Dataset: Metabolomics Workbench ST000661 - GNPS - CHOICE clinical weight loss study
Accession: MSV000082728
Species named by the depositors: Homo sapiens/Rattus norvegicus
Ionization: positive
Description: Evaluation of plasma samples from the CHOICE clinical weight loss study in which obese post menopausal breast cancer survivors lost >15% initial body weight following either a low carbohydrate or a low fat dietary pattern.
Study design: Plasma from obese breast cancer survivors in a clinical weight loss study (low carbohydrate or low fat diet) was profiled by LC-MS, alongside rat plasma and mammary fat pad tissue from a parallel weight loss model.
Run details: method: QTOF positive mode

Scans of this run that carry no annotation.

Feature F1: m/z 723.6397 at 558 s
mz,intensity
59.0637,115
495.2630,55
551.3381,33
607.3989,35
688.6417,74
706.4945,38
723.6389,999

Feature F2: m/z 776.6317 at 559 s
mz,intensity
446.2101,79
464.2279,65
465.4094,186
503.3655,126
573.4760,72
574.4886,171
575.5012,108
577.5329,72
716.4636,279
758.5470,82
758.5840,93
758.6182,196
774.0401,83
776.6382,999

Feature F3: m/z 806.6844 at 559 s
mz,intensity
184.0724,357
495.4393,999
523.4777,242
533.4166,100
549.4786,170
575.4965,598
577.5209,759
603.5326,274
603.5591,139
623.4996,228
743.4666,118
747.5007,533
771.6519,105
789.6665,167

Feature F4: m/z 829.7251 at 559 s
mz,intensity
184.0744,330
217.0237,188
509.4961,128
551.5012,444
573.4884,999
602.5307,191
623.5084,106
646.4861,180
762.5002,117
770.4820,177
811.5911,161
811.7159,705
812.6559,383
817.5919,121

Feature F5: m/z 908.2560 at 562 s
mz,intensity
341.0091,51
341.0221,34
342.0154,17
356.0710,52
402.9764,37
416.0297,93
429.0842,57
430.0901,114
431.0883,224
597.4883,67
908.2531,999

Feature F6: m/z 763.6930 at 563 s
mz,intensity
463.3785,182
464.3801,247
465.3911,232
466.3965,309
467.4095,144
489.3903,216
490.3975,446
492.4119,205
548.4738,249
574.4903,116
575.5012,275
576.5050,999
604.5361,488
746.6309,119

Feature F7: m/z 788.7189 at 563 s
mz,intensity
184.0733,98
489.3929,284
491.4073,999
493.4224,890
517.4237,581
519.4397,160
543.4386,292
545.4543,368
571.4697,424
573.4854,520
599.5019,478
601.5168,149
753.6388,103
771.6452,506

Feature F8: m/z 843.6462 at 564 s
mz,intensity
184.0755,7
519.4432,6
548.4739,5
549.4839,7
563.4030,5
565.4248,6
587.4768,7
615.4911,5
685.5684,6
825.5794,11
840.9703,8
843.6440,999

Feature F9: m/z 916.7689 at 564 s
mz,intensity
577.5129,148
592.4972,103
597.4764,81
599.5014,138
601.5204,133
602.5182,152
603.5331,306
615.4939,112
616.4988,233
617.5073,393
618.5151,106
619.5237,300
881.7549,999
899.7585,270

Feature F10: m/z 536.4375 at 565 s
mz,intensity
69.0718,13
81.0741,43
93.0743,70
145.0986,77
159.1241,41
169.1154,21
171.1167,84
183.1237,87
209.1294,23
210.1414,93
269.2262,105
355.2736,30
444.3701,164
536.4384,999

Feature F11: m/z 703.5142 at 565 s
mz,intensity
184.0729,494
359.2609,345
371.0956,527
403.2358,824
421.2637,187
509.3056,999

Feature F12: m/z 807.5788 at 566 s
mz,intensity
184.0726,106
575.5060,42
576.5015,21
577.5222,63
578.5185,89
593.4522,28
624.5179,29
744.4809,24
748.4900,80
789.5798,16
793.6013,33
793.6359,159
805.0560,25
807.5703,999

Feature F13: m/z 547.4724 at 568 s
mz,intensity
67.0545,21
117.0743,28
146.8737,16
232.9986,60
305.1447,91
427.0096,108
487.0330,86
547.4741,999

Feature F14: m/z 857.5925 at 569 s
mz,intensity
195.0348,999
502.3224,121
517.4306,358
519.4304,370
543.4415,363
545.4622,221
573.4971,130
597.4951,232
599.4949,133
601.5026,199
663.5635,384
762.5009,337
774.5397,170
857.5905,702

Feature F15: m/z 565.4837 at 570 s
mz,intensity
95.0873,13
116.9698,22
195.0366,173
235.2043,22
253.2199,42
253.2333,11
268.9498,47
310.9960,36
329.0111,102
353.0488,13
371.0543,673
371.1022,9
371.1797,14
565.4831,999

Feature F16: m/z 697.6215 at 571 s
mz,intensity
59.0633,14
582.5532,64
697.6195,999

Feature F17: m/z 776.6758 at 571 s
mz,intensity
477.3919,43
479.4081,77
481.4211,26
502.3959,54
503.4052,126
505.4229,56
519.4344,36
547.4683,59
552.5060,104
553.5082,115
561.4915,32
575.4990,361
759.6452,21
776.6699,999

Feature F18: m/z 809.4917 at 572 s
mz,intensity
184.0724,524
184.0808,242
435.4614,372
577.5144,999
578.5267,714
615.1812,147
626.5109,297
750.5190,488

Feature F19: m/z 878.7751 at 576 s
mz,intensity
184.0750,95
563.5055,151
577.5140,220
579.4976,419
591.4965,187
591.5287,171
605.5084,383
605.5409,127
607.5278,74
795.6644,79
796.6494,311
820.6433,89
861.7458,91
878.7749,999

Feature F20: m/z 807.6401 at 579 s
mz,intensity
184.0731,67
185.0758,15
235.2314,13
501.3947,30
527.4016,35
577.5118,55
623.5065,11
624.5108,11
624.5408,16
716.5859,12
722.4755,56
744.4778,12
748.5073,48
807.6415,999

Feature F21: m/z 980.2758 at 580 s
mz,intensity
221.0857,56
266.9927,15
281.0474,24
341.0194,78
355.0732,75
415.0404,67
429.0885,100
503.0967,16
503.1153,103
577.5045,11
591.4906,17
603.5383,34
980.2728,999

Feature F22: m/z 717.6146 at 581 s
mz,intensity
119.0838,11
147.1191,12
149.1321,19
161.1341,32
175.1494,27
229.1945,23
243.2064,24
259.2464,25
287.2605,69
367.3347,20
369.3517,238
447.2459,32
700.3994,54
717.6156,999

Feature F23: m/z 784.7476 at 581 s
mz,intensity
125.0004,30
184.0729,999
262.2497,29
264.2674,76
502.5001,44
523.4630,64
528.5076,32
556.4412,36
577.5007,49
782.1267,49
784.7507,499

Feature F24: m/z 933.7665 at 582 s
mz,intensity
59.0650,93
133.9818,19
359.1378,37
621.5229,16
653.4263,11
848.6766,436
848.7271,48
930.8015,13
930.8445,13
930.8725,20
933.7595,999

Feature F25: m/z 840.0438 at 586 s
mz,intensity
450.9767,129
467.4056,444
493.4233,461
495.4397,604
521.4589,999
523.4788,93
549.4857,576
550.5034,89
577.5065,110
579.5239,429
580.5248,254
626.9805,191
628.0089,291
774.5654,106

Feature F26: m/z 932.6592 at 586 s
mz,intensity
312.2353,17
485.3641,21
547.4611,56
585.4893,11
595.4560,23
599.5067,17
847.6802,999
874.6891,243
874.7191,51
874.7422,18
929.7775,14
932.6519,909

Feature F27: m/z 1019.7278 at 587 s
mz,intensity
116.9695,53
195.0363,999
621.4896,25
674.5257,18
783.6686,51
825.6868,23
847.6718,24
873.6743,70
873.7025,26
874.7021,36
925.7151,19
959.6854,25
1001.5933,26
1019.7186,891

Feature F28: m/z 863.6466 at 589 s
mz,intensity
547.4723,17
548.4733,20
549.4908,26
563.4773,14
564.4512,14
571.4603,26
573.4702,10
575.4993,57
576.5073,107
577.5230,30
603.5338,29
604.5354,135
831.5226,17
863.6585,999

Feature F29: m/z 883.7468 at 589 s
mz,intensity
59.0640,34
563.4882,24
571.4686,21
573.4880,14
586.4894,11
589.5177,37
593.4631,30
595.4722,19
597.4801,19
603.4980,28
619.4726,22
798.6670,106
873.6894,448
883.7407,999

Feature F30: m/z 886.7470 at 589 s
mz,intensity
313.2747,17
551.4996,40
573.4872,32
575.5026,351
577.5162,473
587.4673,21
589.4808,16
599.4987,57
601.5153,50
603.5306,30
613.4809,36
851.7028,29
869.7159,139
886.7397,999

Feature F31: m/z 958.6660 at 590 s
mz,intensity
547.7248,12
561.4641,13
601.5354,13
797.6487,59
797.6757,40
824.6767,15
873.6926,888
900.6719,16
900.7104,230
958.6701,999

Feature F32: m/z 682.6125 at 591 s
mz,intensity
121.1005,14
147.1185,84
159.1191,44
161.1311,42
219.2105,51
255.2171,41
279.2299,43
367.3356,467
367.3595,65
369.3497,999
385.3433,184
665.4508,67
682.6208,575

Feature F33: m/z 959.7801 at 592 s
mz,intensity
59.0648,75
59.0828,16
575.3757,20
593.4554,21
599.5188,36
647.5138,16
823.6785,82
823.7267,18
874.6946,941
899.6591,204
899.7085,368
901.7100,144
901.7396,26
959.7721,999

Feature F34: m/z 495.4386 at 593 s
mz,intensity
57.0809,18
69.0744,80
85.1024,33
183.1803,16
259.0601,49
259.0746,175
477.2427,26
495.4392,999

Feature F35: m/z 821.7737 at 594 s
mz,intensity
521.4481,463
522.4556,819
523.4617,999
524.4646,676
547.4616,462
548.4694,642
549.4758,604
550.4798,510
575.4919,561
576.4966,653
577.5066,367
578.5125,309
604.5253,292
804.7041,340

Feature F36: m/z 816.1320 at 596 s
mz,intensity
184.0717,289
184.0975,52
232.9845,195
261.2295,82
264.2625,62
427.0068,228
428.0141,426
603.0248,591
604.0278,860
604.0540,78
621.0367,266
621.9960,64
622.0468,720
798.0599,999

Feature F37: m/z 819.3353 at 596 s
mz,intensity
519.4429,249
521.4571,999
522.4583,140
523.4720,375
545.4550,826
546.4583,140
547.4707,671
548.4763,136
549.4854,208
573.4858,693
574.4942,188
575.5015,456
601.5170,209
801.6874,210

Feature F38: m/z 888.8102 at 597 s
mz,intensity
259.2054,11
313.2728,30
339.2890,15
575.5005,68
575.6962,11
577.5172,999
589.4817,22
601.5161,12
615.4963,45
853.7260,16
871.7350,159

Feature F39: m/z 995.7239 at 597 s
mz,intensity
116.9678,54
195.0356,999
575.5132,58
577.5174,856
647.5024,69
648.5031,176
649.5106,129
650.5187,239
674.5206,66
849.6735,46
875.7030,42
888.7096,116
978.7681,85
995.7146,946

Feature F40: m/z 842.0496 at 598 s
mz,intensity
237.2511,410
264.2661,433
265.2702,723
266.2787,145
268.2955,218
453.9760,189
481.4224,195
553.4964,209
560.5652,999
561.5751,316
585.4538,322
629.9894,438
630.0111,836

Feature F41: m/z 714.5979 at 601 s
mz,intensity
135.1178,28
147.1189,89
159.1178,15
161.1357,78
175.1473,81
197.0797,34
217.2072,36
219.2076,91
245.2210,57
367.3356,253
369.3509,999
385.3576,216
654.4519,31
714.5982,866

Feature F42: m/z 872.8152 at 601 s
mz,intensity
572.4737,169
573.4814,410
574.4890,776
575.4938,999
576.5041,645
577.5075,657
597.4846,134
598.4891,506
599.4940,693
600.5043,379
601.5079,490
603.5223,75
837.7225,135
855.7316,922

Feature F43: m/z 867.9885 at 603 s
mz,intensity
263.2538,329
525.4754,272
549.4704,278
550.4900,347
551.5072,452
577.5328,356
578.5178,951
579.5242,855
580.5281,999
583.4702,286
586.5955,502
588.5890,287
594.5002,542
837.6968,814

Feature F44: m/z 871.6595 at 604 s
mz,intensity
571.4693,99
572.4738,165
573.4858,456
574.4900,767
575.5016,599
576.5055,999
578.5190,80
597.4858,386
598.4901,763
599.5008,155
600.5051,326
602.5210,82
836.7182,118
854.7284,693

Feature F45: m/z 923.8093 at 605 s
mz,intensity
575.4995,345
576.5035,454
577.5081,683
578.5098,474
599.5020,183
600.5024,387
623.4995,143
624.5046,145
625.5151,502
626.5203,877
628.5394,123
649.5090,192
650.5113,180
906.7570,999

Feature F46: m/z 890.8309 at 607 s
mz,intensity
264.2653,35
575.5016,539
577.5172,999
591.4969,47
593.5164,40
603.5311,331
608.5976,26
610.4863,32
612.5075,33
612.6118,30
617.5128,105
619.5161,24
872.8436,26
873.7457,86

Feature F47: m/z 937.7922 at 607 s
mz,intensity
59.0652,63
572.4695,17
575.4976,8
595.3057,8
852.7125,476
937.7899,999

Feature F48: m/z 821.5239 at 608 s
mz,intensity
521.4537,315
522.4590,366
523.4704,653
524.4742,749
547.4691,810
548.4729,999
549.4843,337
550.4893,416
575.5001,565
576.5043,842
577.5182,90
578.5200,140
604.5362,56
804.7160,57

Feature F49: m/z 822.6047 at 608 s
mz,intensity
521.4560,165
522.4563,426
523.4665,593
524.4742,816
525.4767,551
547.4691,341
548.4727,999
549.4774,984
550.4897,449
551.4912,363
575.5027,212
576.5040,765
577.5093,669
579.5239,142

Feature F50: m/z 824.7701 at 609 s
mz,intensity
523.4603,337
524.4665,563
524.4927,234
525.4800,857
526.4816,622
527.4794,465
548.4772,361
549.4767,999
550.4811,816
551.4830,774
552.4923,366
577.5103,867
578.5076,859
579.5168,690

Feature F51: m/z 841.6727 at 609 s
mz,intensity
237.2443,46
250.2532,31
262.2541,64
549.4932,105
558.5558,70
559.5637,188
569.4526,47
585.5794,72
599.5099,73
823.7018,43
825.6575,86
825.6844,271
825.7305,86
841.6666,999

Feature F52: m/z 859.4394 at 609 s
mz,intensity
237.2199,112
239.2367,84
263.2341,135
265.2491,73
311.2564,78
337.2709,64
547.4678,826
549.4827,999
573.4833,921
575.4971,943
577.5126,114
601.5145,860
603.5356,111
829.7253,107

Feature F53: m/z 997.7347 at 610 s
mz,intensity
195.0362,999
203.1806,81
339.2866,251
601.5147,136
624.5051,94
625.5264,283
649.5164,460
650.5106,268
650.5331,96
651.5309,353
652.5375,440
937.7216,154
980.7499,236
980.7773,98

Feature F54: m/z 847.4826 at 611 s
mz,intensity
547.4710,429
548.4738,285
549.4861,998
550.4901,655
551.5004,155
552.5066,107
573.4866,999
574.4901,688
575.5013,813
576.5061,574
601.5188,322
602.5214,252
829.7266,113
830.7273,159

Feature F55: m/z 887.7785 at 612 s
mz,intensity
239.2352,76
245.2256,69
263.2359,149
313.2737,91
337.2718,109
573.4841,615
575.5002,999
577.5141,281
599.4998,894
601.5149,647
837.7300,92
855.7372,242
872.7682,80
887.7739,976

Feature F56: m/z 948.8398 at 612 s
mz,intensity
313.2530,115
339.2882,84
573.4865,90
575.5040,228
599.5027,336
601.5190,956
623.5001,77
625.5173,157
627.5364,171
649.5175,786
651.5311,951
653.5462,164
675.5300,158
931.7734,999

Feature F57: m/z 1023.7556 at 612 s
mz,intensity
116.9670,12
116.9789,25
168.9815,10
195.0363,999
363.3364,59
623.4924,77
627.5386,135
651.5274,108
699.5601,81
1023.7627,413

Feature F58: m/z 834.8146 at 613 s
mz,intensity
263.2362,21
535.4706,914
537.4855,612
547.4704,100
549.4862,591
561.4861,999
563.5015,810
575.5019,980
577.5181,101
589.5161,289
591.5311,29
603.5342,41
817.7249,63
832.1046,32

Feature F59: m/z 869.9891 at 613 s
mz,intensity
264.2710,359
265.2728,317
266.2795,252
535.4752,999
537.4861,433
549.4855,667
561.4873,830
563.5049,739
575.5017,902
577.5209,314
587.5878,391
588.5910,233
589.5157,275
589.6022,212

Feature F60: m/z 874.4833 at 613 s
mz,intensity
263.2367,35
573.4876,144
574.4902,282
575.5027,515
576.5063,999
577.5118,214
578.5207,177
599.5024,297
600.5059,714
601.5131,177
602.5208,180
838.7319,45
856.7457,351
857.7427,100
